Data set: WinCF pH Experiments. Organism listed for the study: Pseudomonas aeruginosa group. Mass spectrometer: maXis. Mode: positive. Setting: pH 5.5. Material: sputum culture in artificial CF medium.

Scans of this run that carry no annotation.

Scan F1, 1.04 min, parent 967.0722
data = {
    490.6895: 11,
    533.8578: 8,
    579.8314: 9,
    638.8838: 8,
    662.8652: 9,
    670.8576: 9,
    922.0105: 100,
    922.1142: 11,
    923.0153: 38,
    924.0063: 26
}

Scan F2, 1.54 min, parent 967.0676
data = {
    265.0324: 10,
    537.7322: 11,
    571.8655: 11,
    709.8639: 10,
    713.9266: 9,
    832.9499: 10,
    922.0098: 100,
    922.1406: 10,
    923.0004: 18,
    927.8397: 10
}

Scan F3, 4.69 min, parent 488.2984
data = {
    109.1010: 10,
    121.0995: 11,
    139.0795: 11,
    158.9970: 14,
    215.0568: 11,
    217.0524: 10,
    268.8584: 11,
    303.1390: 14,
    452.2998: 12,
    488.3016: 100
}

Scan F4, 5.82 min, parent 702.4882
data = {
    113.0922: 15,
    165.1002: 15,
    169.0933: 13,
    213.0442: 14,
    288.2878: 100,
    289.2949: 24,
    309.2084: 13,
    394.9555: 13,
    437.1946: 25,
    534.8093: 13
}

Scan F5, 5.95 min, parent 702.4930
data = {
    119.0540: 5,
    184.0718: 4,
    221.8520: 5,
    288.2891: 100,
    289.2917: 37,
    302.1393: 5,
    304.2368: 5,
    359.1229: 5,
    437.1869: 10,
    441.1574: 4
}

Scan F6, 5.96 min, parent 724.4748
data = {
    86.0935: 9,
    149.0220: 8,
    177.0980: 7,
    307.1910: 8,
    326.1599: 10,
    390.9242: 7,
    437.1905: 100,
    438.1963: 22,
    455.1999: 7,
    629.3528: 8
}

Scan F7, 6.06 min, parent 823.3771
data = {
    119.0823: 13,
    253.1181: 12,
    352.0686: 14,
    387.1957: 12,
    409.1792: 14,
    436.8720: 13,
    437.1934: 100,
    438.1972: 24,
    463.2169: 12,
    568.2680: 13
}

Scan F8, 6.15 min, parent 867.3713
data = {
    437.1935: 6,
    453.1680: 100,
    454.1687: 29,
    455.1659: 13,
    456.1650: 5
}

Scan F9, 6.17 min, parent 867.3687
data = {
    119.0910: 6,
    321.8522: 6,
    437.1905: 11,
    438.1956: 7,
    453.1652: 100,
    454.1734: 30,
    454.2196: 9,
    455.1654: 14,
    456.1722: 7,
    591.0381: 6
}

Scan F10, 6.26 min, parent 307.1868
data = {
    106.0853: 100,
    115.0626: 59,
    141.0936: 57,
    151.1214: 58,
    183.0010: 55,
    186.9725: 59,
    194.0649: 55,
    194.1064: 67,
    201.1088: 60,
    298.2961: 55
}

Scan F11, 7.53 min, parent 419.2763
data = {
    115.0774: 16,
    148.1202: 26,
    149.0294: 17,
    164.9266: 15,
    271.2061: 16,
    272.2753: 18,
    272.3015: 17,
    355.2725: 15,
    389.2325: 15,
    419.2744: 100
}

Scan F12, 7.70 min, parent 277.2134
data = {
    47.0336: 11,
    93.0285: 10,
    105.0693: 9,
    109.0989: 10,
    111.0426: 9,
    121.0262: 25,
    129.0710: 9,
    149.0222: 100,
    150.0281: 16,
    205.1257: 10
}

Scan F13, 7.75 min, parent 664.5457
data = {
    270.9028: 7,
    301.1420: 12,
    319.2304: 8,
    321.2399: 52,
    322.2443: 22,
    323.2428: 9,
    363.2860: 7,
    365.1527: 9,
    366.2988: 100,
    367.3020: 17
}

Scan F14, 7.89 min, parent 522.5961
data = {
    89.0644: 15,
    104.1077: 14,
    121.0616: 14,
    123.0343: 15,
    150.1209: 15,
    219.1160: 14,
    327.2021: 21,
    336.2494: 14,
    425.3944: 29,
    522.5949: 100
}

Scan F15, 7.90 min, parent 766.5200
data = {
    184.0716: 100,
    185.0759: 27,
    339.2816: 14,
    467.3801: 16,
    468.3977: 15,
    589.4783: 23,
    589.5534: 13,
    624.5170: 14,
    628.5406: 15,
    762.5994: 25
}

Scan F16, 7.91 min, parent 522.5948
data = {
    123.0770: 12,
    133.0862: 13,
    251.1421: 13,
    270.3150: 17,
    322.2444: 13,
    327.2020: 14,
    369.3392: 13,
    403.2829: 12,
    425.3936: 18,
    522.5987: 100
}

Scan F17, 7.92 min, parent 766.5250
data = {
    105.0713: 11,
    135.0788: 12,
    184.0719: 100,
    185.0756: 16,
    277.2074: 10,
    321.2388: 14,
    405.2893: 11,
    626.5190: 14,
    762.5927: 23,
    763.6061: 14
}

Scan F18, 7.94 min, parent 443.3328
data = {
    98.0685: 21,
    149.1264: 15,
    159.1123: 16,
    242.1732: 25,
    243.1238: 16,
    259.1722: 15,
    275.1725: 15,
    331.3032: 17,
    441.2036: 18,
    443.3328: 100
}

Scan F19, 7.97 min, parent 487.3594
data = {
    47.9116: 18,
    89.0569: 13,
    129.0054: 13,
    159.0797: 21,
    181.1580: 13,
    217.1109: 13,
    229.0106: 16,
    266.2927: 17,
    485.4724: 18,
    487.3575: 100
}

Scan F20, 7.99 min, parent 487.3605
data = {
    89.0569: 13,
    90.0596: 13,
    107.0797: 14,
    184.0735: 14,
    187.0592: 15,
    269.1516: 12,
    286.3129: 15,
    305.1494: 13,
    472.4260: 12,
    487.3596: 100
}

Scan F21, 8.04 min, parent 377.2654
data = {
    83.9528: 84,
    105.0714: 78,
    127.0756: 74,
    133.0603: 89,
    182.0859: 84,
    183.0897: 95,
    184.0770: 100,
    193.1051: 95,
    209.1081: 77,
    213.1024: 92
}

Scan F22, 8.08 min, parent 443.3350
data = {
    86.0966: 12,
    112.0863: 8,
    140.0778: 8,
    142.9462: 9,
    151.1141: 9,
    156.0160: 9,
    216.9736: 9,
    231.1532: 9,
    282.1546: 9,
    443.3310: 100
}

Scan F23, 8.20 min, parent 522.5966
data = {
    168.9436: 7,
    184.1079: 7,
    200.1009: 7,
    270.2775: 11,
    270.3124: 15,
    309.1913: 7,
    338.2174: 8,
    425.3875: 7,
    433.2032: 7,
    522.5995: 100
}

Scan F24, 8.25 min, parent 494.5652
data = {
    133.0842: 8,
    140.1411: 7,
    167.0137: 7,
    177.1644: 8,
    184.0741: 7,
    254.2263: 8,
    283.1759: 12,
    358.1483: 7,
    480.3487: 7,
    494.5643: 100
}

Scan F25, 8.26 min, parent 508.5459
data = {
    98.9840: 16,
    99.1146: 16,
    169.0571: 15,
    184.0717: 15,
    219.1737: 19,
    256.2649: 18,
    270.2729: 20,
    288.2954: 16,
    346.3408: 14,
    508.5460: 100
}

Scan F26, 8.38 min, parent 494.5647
data = {
    96.0923: 6,
    149.1387: 7,
    239.2128: 7,
    243.2015: 6,
    253.8430: 8,
    270.3108: 8,
    283.1732: 9,
    284.2551: 7,
    293.2092: 6,
    494.5667: 100
}

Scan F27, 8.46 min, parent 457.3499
data = {
    86.0937: 9,
    95.0856: 12,
    156.1376: 11,
    189.0284: 10,
    216.8710: 10,
    325.3119: 13,
    403.3233: 11,
    454.5037: 10,
    455.4966: 16,
    457.3496: 100
}

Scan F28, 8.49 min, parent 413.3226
data = {
    107.0489: 23,
    109.0997: 25,
    121.1025: 17,
    155.1059: 34,
    170.9986: 17,
    184.0716: 27,
    207.8537: 19,
    328.8548: 16,
    345.1950: 16,
    413.3207: 100
}

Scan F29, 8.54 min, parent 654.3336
data = {
    156.9311: 18,
    259.1695: 22,
    375.2890: 18,
    393.0888: 20,
    525.1797: 31,
    581.2422: 100,
    582.2457: 48,
    637.3026: 75,
    638.3104: 30,
    639.3115: 18
}

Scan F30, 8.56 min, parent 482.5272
data = {
    109.1010: 16,
    215.0889: 15,
    282.3101: 16,
    308.9953: 18,
    310.2943: 16,
    464.5211: 20,
    465.3523: 37,
    465.5207: 25,
    480.5517: 32,
    482.5302: 100
}
